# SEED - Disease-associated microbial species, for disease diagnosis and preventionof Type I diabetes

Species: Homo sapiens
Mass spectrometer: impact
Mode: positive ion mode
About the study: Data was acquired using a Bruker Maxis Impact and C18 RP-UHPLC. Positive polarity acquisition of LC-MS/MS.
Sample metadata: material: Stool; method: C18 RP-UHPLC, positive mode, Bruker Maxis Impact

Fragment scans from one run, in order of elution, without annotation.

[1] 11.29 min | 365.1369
- (90.9774 100)
- (365.1347 84)
- (158.9648 53)
- (226.9524 25)
- (243.0986 5)

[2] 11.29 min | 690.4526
- (667.7910 100)
- (667.4557 100)
- (668.1235 75)
- (668.4585 36)
- (668.7919 13)
- (669.1287 5)
- (226.9525 4)
- (687.1370 3)
- (687.4592 3)
- (216.9248 3)

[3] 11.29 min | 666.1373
- (447.2949 100)
- (467.3057 97)
- (505.3330 92)
- (663.4560 89)
- (621.4189 83)
- (389.2507 78)
- (563.3792 72)
- (409.2690 71)
- (226.9525 66)
- (438.2906 65)
- (380.2465 64)
- (467.8117 55)
- (496.3294 53)
- (117.0907 44)

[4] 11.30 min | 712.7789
- (667.7908 100)
- (667.4572 85)
- (711.1467 64)
- (668.1262 58)
- (710.8132 45)
- (668.4604 43)
- (226.9558 11)
- (668.7961 11)
- (692.9574 10)
- (693.7130 8)
- (710.4741 7)
- (693.2076 7)
- (710.7281 7)
- (687.1453 7)

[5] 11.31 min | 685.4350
- (685.4346 100)
- (667.4556 89)
- (667.7898 66)
- (668.1248 36)
- (682.4555 9)
- (668.4589 8)
- (682.2014 6)
- (682.7051 5)
- (682.1298 4)
- (681.9506 4)
- (226.9518 4)
- (682.8058 3)
- (683.4228 2)
- (683.1284 2)

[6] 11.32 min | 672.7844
- (669.1287 100)
- (669.4598 53)
- (668.7936 32)
- (671.1949 25)
- (672.7857 24)
- (265.9613 22)
- (226.9507 20)
- (670.9443 18)
- (668.4592 17)
- (648.4446 14)
- (287.1958 13)
- (668.1243 12)
- (669.7877 12)
- (158.9662 10)

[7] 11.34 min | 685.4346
- (685.4351 100)
- (667.4555 27)
- (667.7903 23)
- (668.1248 11)
- (682.4586 3)
- (668.4581 2)
- (682.2006 2)
- (682.7000 1)
- (681.9442 1)
- (682.8000 1)
- (682.1249 1)
- (683.4169 1)
- (226.9533 1)
- (682.9500 1)

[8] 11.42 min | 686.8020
- (686.8028 100)
- (667.4565 58)
- (667.7902 52)
- (668.1252 31)
- (668.4578 14)
- (668.7940 5)
- (226.9516 3)
- (683.4243 2)
- (671.1942 2)
- (685.1748 1)
- (265.9649 1)
- (669.1277 1)
- (496.3290 1)

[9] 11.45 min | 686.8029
- (686.8029 100)
- (667.4554 27)
- (667.7910 24)
- (668.1248 14)
- (668.4581 6)
- (226.9554 2)
- (668.7996 2)
- (671.1925 1)
- (447.2972 1)
- (496.3350 1)
- (389.2519 1)
- (409.2704 1)
- (684.9554 1)
- (621.4124 1)

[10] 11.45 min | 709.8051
- (686.8046 100)
- (687.1361 91)
- (687.4723 61)
- (687.8057 31)
- (667.4646 25)
- (365.1343 25)
- (707.4911 21)
- (667.7859 17)
- (707.9709 15)
- (707.7174 14)
- (366.1422 13)
- (688.1343 13)
- (708.2208 12)
- (686.4612 11)

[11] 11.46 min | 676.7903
- (365.1379 100)
- (676.7890 61)
- (226.9521 61)
- (265.9639 59)
- (337.1051 53)
- (129.9878 38)
- (158.9645 33)
- (447.2914 23)
- (389.2560 22)
- (467.3144 18)
- (371.2418 17)
- (331.2160 16)
- (606.4143 15)
- (505.3341 15)

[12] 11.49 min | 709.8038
- (687.1401 100)
- (686.8027 89)
- (687.4723 71)
- (687.8077 34)
- (688.1404 15)
- (365.1378 11)
- (707.4823 11)
- (707.7242 9)
- (667.7836 9)
- (707.9711 8)
- (667.4589 7)
- (686.4714 6)
- (226.9532 5)
- (686.1277 5)

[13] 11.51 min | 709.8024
- (687.1385 100)
- (686.8040 92)
- (687.4737 76)
- (687.8082 41)
- (688.1368 18)
- (707.7200 13)
- (707.9719 12)
- (707.4777 9)
- (365.1376 8)
- (708.2197 6)
- (688.4790 6)
- (667.7945 6)
- (686.4696 5)
- (366.1403 4)

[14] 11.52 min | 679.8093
- (365.1360 100)
- (337.1053 59)
- (677.1197 55)
- (676.7873 44)
- (677.4553 33)
- (366.1398 31)
- (541.4243 26)
- (677.7920 22)
- (409.2647 18)
- (496.8344 17)
- (438.2900 17)
- (380.2496 15)
- (389.2481 15)
- (542.4226 15)

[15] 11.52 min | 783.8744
- (783.8745 100)
- (780.1997 18)
- (780.5352 13)
- (226.9527 13)
- (779.8705 10)
- (764.8524 5)
- (780.8660 4)
- (265.9644 4)
- (158.9641 4)
- (781.1971 3)
- (780.7713 2)
- (304.9746 2)
- (779.7834 2)
- (243.9423 2)

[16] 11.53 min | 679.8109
- (365.1371 100)
- (337.1053 52)
- (541.4220 34)
- (676.7903 31)
- (677.4572 28)
- (677.1265 27)
- (366.1440 20)
- (447.2949 20)
- (467.3072 15)
- (542.4218 14)
- (438.2871 14)
- (287.1994 13)
- (226.9523 12)
- (525.3487 12)

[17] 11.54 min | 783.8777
- (783.8759 100)
- (780.2004 20)
- (780.5290 15)
- (226.9520 10)
- (779.8618 7)
- (765.1869 6)
- (265.9645 5)
- (781.5206 4)
- (780.8646 4)
- (781.1996 4)
- (781.2783 3)
- (764.8559 3)
- (782.1827 3)
- (648.4261 3)

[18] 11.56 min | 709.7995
- (687.1372 100)
- (686.8030 90)
- (687.4724 62)
- (687.8066 33)
- (688.1415 14)
- (707.7193 7)
- (707.9689 6)
- (707.4772 6)
- (365.1368 5)
- (688.4822 4)
- (708.2212 3)
- (686.1348 2)
- (226.9526 2)

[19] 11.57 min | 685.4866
- (682.2020 100)
- (409.2695 95)
- (447.2923 89)
- (682.4525 87)
- (467.3103 79)
- (496.3314 77)
- (667.4544 71)
- (679.4566 69)
- (438.2865 69)
- (667.7894 66)
- (380.2476 63)
- (682.7012 59)
- (389.2534 56)
- (505.3346 55)

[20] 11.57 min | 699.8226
- (226.9528 100)
- (158.9653 21)
- (696.7113 16)
- (362.9267 15)
- (679.4636 15)
- (621.4203 14)
- (696.4642 12)
- (505.3351 12)
- (438.2913 10)
- (563.3746 10)
- (389.2519 10)
- (447.2990 9)
- (409.2695 8)
- (696.9588 7)

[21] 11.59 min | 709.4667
- (687.1375 100)
- (686.8036 82)
- (687.4718 67)
- (687.8074 35)
- (688.1419 15)
- (707.7167 6)
- (707.4741 5)
- (365.1353 3)
- (706.4820 3)
- (688.4721 3)
- (706.1436 3)

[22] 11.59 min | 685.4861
- (496.3307 100)
- (679.4589 90)
- (438.2897 89)
- (621.4189 87)
- (682.4575 84)
- (467.3080 84)
- (389.2543 83)
- (447.2957 76)
- (505.3343 74)
- (682.2017 71)
- (409.2695 68)
- (438.7901 64)
- (681.9360 63)
- (667.4614 59)

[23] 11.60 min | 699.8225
- (226.9523 100)
- (158.9651 24)
- (447.2944 20)
- (696.7117 20)
- (696.9635 16)
- (621.4157 16)
- (389.2520 15)
- (679.4587 14)
- (362.9256 13)
- (563.3773 12)
- (696.4642 11)
- (697.2188 11)
- (505.3355 9)
- (438.2870 9)

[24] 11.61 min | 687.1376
- (687.1375 100)
- (685.4556 1)
- (438.2913 1)

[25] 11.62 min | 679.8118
- (365.1372 100)
- (541.4229 74)
- (337.1075 54)
- (380.2467 32)
- (409.2644 31)
- (438.2867 31)
- (447.2991 31)
- (542.4240 29)
- (226.9524 28)
- (467.3118 28)
- (366.1422 24)
- (496.3350 22)
- (287.1971 22)
- (389.2568 21)

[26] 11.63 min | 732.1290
- (687.1375 100)
- (686.8033 79)
- (687.4691 69)
- (730.4886 57)
- (730.1570 44)
- (687.8063 40)
- (729.7294 22)
- (226.9527 18)
- (729.9838 17)
- (729.4770 12)
- (688.1416 12)
- (730.2361 12)
- (662.4432 10)
- (718.9758 8)

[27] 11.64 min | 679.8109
- (365.1364 100)
- (438.2926 38)
- (337.1053 38)
- (380.2470 32)
- (409.2751 31)
- (541.4249 30)
- (389.2519 29)
- (467.3115 28)
- (496.3288 27)
- (351.2246 23)
- (366.1413 22)
- (447.2968 22)
- (525.3463 19)
- (467.8112 19)

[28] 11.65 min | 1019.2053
- (1019.2097 100)
- (226.9523 8)
- (158.9649 2)
- (621.4205 2)
- (265.9636 2)
- (795.5439 2)
- (294.9409 2)
- (362.9336 1)
- (430.9110 1)
- (1017.2472 1)

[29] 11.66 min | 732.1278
- (686.8063 100)
- (687.1387 95)
- (687.4732 64)
- (730.1588 46)
- (730.4919 41)
- (687.8052 30)
- (226.9529 30)
- (729.7297 15)
- (688.1469 13)
- (662.4419 13)
- (706.4924 13)
- (729.9834 11)
- (729.4872 11)
- (706.1516 10)

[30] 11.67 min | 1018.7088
- (1018.7079 100)
- (226.9533 10)
- (430.9170 3)
- (158.9659 3)
- (265.9643 2)
- (505.3374 2)
- (555.4340 2)
- (498.8983 1)
- (362.9256 1)

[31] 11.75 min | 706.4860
- (687.1391 100)
- (686.8051 96)
- (706.4863 81)
- (687.4734 57)
- (226.9537 33)
- (687.8067 26)
- (158.9657 10)
- (688.1422 6)
- (365.1356 4)
- (90.9766 4)
- (688.4721 4)
- (362.9248 4)
- (430.9137 2)
- (294.9402 2)

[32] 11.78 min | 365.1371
- (90.9770 100)
- (158.9649 80)
- (365.1370 72)
- (226.9527 24)
- (363.1822 3)

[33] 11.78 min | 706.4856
- (706.4857 100)
- (686.8032 51)
- (687.1381 50)
- (687.4725 31)
- (226.9532 23)
- (687.8088 13)
- (158.9652 7)
- (688.1443 5)
- (362.9304 3)
- (365.1380 2)
- (688.4796 2)
- (90.9773 2)
- (687.0338 1)
- (227.9548 1)

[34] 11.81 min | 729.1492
- (706.1502 100)
- (706.4866 100)
- (706.8182 70)
- (707.1529 34)
- (687.1358 22)
- (686.8030 21)
- (687.4714 15)
- (226.9534 14)
- (707.4927 13)
- (705.8096 9)
- (662.4446 9)
- (705.4781 8)
- (725.5867 6)
- (687.7975 5)

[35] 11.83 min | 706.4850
- (706.4848 100)
- (687.1382 12)
- (686.8022 11)
- (226.9522 11)
- (687.4732 6)
- (158.9659 3)
- (687.8060 2)
- (365.1357 1)
- (362.9299 1)
- (438.2905 1)
- (409.2660 1)
- (688.1371 1)
- (227.9553 1)
- (430.9136 1)

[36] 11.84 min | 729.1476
- (706.4847 100)
- (706.1510 94)
- (706.8199 64)
- (707.1552 39)
- (707.4874 16)
- (226.9519 8)
- (707.8256 8)
- (686.8041 7)
- (687.1356 6)
- (687.4720 6)
- (687.8024 4)
- (662.4411 4)
- (705.4808 4)
- (705.8164 4)

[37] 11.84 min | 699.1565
- (226.9525 100)
- (158.9650 31)
- (696.4636 23)
- (362.9277 19)
- (696.7106 16)
- (696.9623 15)
- (696.1304 13)
- (697.2124 10)
- (696.8016 8)
- (697.4589 8)
- (90.9774 8)
- (430.9142 8)
- (496.3416 7)
- (409.2638 7)

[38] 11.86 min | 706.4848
- (706.4852 100)
- (226.9530 8)
- (687.1361 5)
- (686.8019 4)
- (158.9654 2)
- (687.4761 2)
- (687.8082 1)
- (365.1382 1)
- (90.9785 1)
- (679.4608 1)
- (362.9280 1)
- (438.2925 1)
- (380.2497 1)
- (467.3111 1)

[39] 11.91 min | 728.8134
- (706.4857 100)
- (706.1512 83)
- (706.8205 78)
- (707.1540 37)
- (707.4888 13)
- (707.8227 4)
- (226.9518 4)
- (725.4900 3)
- (725.5860 2)

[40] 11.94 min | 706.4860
- (706.4854 100)
- (226.9525 3)
- (158.9655 1)
- (496.3343 1)
- (409.2722 1)

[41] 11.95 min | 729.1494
- (706.4855 100)
- (706.1517 99)
- (706.8200 74)
- (707.1552 38)
- (707.4876 15)
- (707.8210 4)
- (725.8291 3)
- (226.9517 3)
- (725.4919 3)
- (711.4725 3)
- (711.2205 2)

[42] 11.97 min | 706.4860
- (706.4859 100)
- (226.9534 3)
- (158.9658 1)
- (409.2670 1)

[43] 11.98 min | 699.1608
- (226.9535 100)
- (158.9654 22)
- (362.9268 15)
- (467.3092 13)
- (409.2691 13)
- (438.2894 12)
- (380.2487 10)
- (696.7072 9)
- (496.3310 9)
- (90.9768 9)
- (525.3469 8)
- (696.4601 8)
- (409.7705 7)
- (430.9129 7)

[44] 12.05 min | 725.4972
- (706.4849 100)
- (706.1500 90)
- (706.8189 59)
- (707.1530 24)
- (725.4963 13)
- (707.4877 8)
- (722.4752 4)
- (722.2285 3)
- (226.9543 3)
- (722.7256 2)

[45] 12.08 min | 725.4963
- (706.1503 100)
- (706.4857 98)
- (706.8195 52)
- (707.1523 25)
- (725.4984 17)
- (707.4901 8)
- (722.4790 4)
- (722.2335 4)
- (226.9531 3)
- (707.8204 2)
- (722.7281 2)

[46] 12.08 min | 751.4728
- (706.4860 100)
- (706.1486 76)
- (706.8181 54)
- (703.5252 39)
- (707.1556 38)
- (725.8336 27)
- (704.5275 25)
- (749.5045 23)
- (725.5035 22)
- (226.9534 19)
- (707.4882 17)
- (749.8390 16)
- (726.1677 13)
- (216.9248 9)

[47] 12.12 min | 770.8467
- (226.9534 100)
- (362.9284 21)
- (158.9649 18)
- (430.9159 11)
- (706.4839 10)
- (703.5240 8)
- (706.1470 8)
- (294.9405 7)
- (90.9772 6)
- (706.8159 4)
- (227.9569 3)
- (704.5264 3)
- (755.2458 3)
- (725.5078 3)

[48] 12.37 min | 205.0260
- (84.9608 100)
- (98.9869 48)
- (116.9985 25)
- (135.0076 23)
- (163.0045 20)
- (102.9700 19)
- (144.9936 16)
- (174.9862 10)
- (181.0144 8)
- (150.9824 6)
- (197.0141 5)
- (105.0355 5)
- (184.9724 4)
- (153.0191 4)

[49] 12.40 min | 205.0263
- (84.9611 100)
- (98.9872 42)
- (116.9969 28)
- (163.0034 26)
- (144.9935 24)
- (102.9722 18)
- (174.9854 17)
- (135.0083 14)
- (181.0168 13)
- (132.9684 10)
- (150.9821 9)
- (105.0353 8)
- (153.0137 8)
- (151.9807 7)
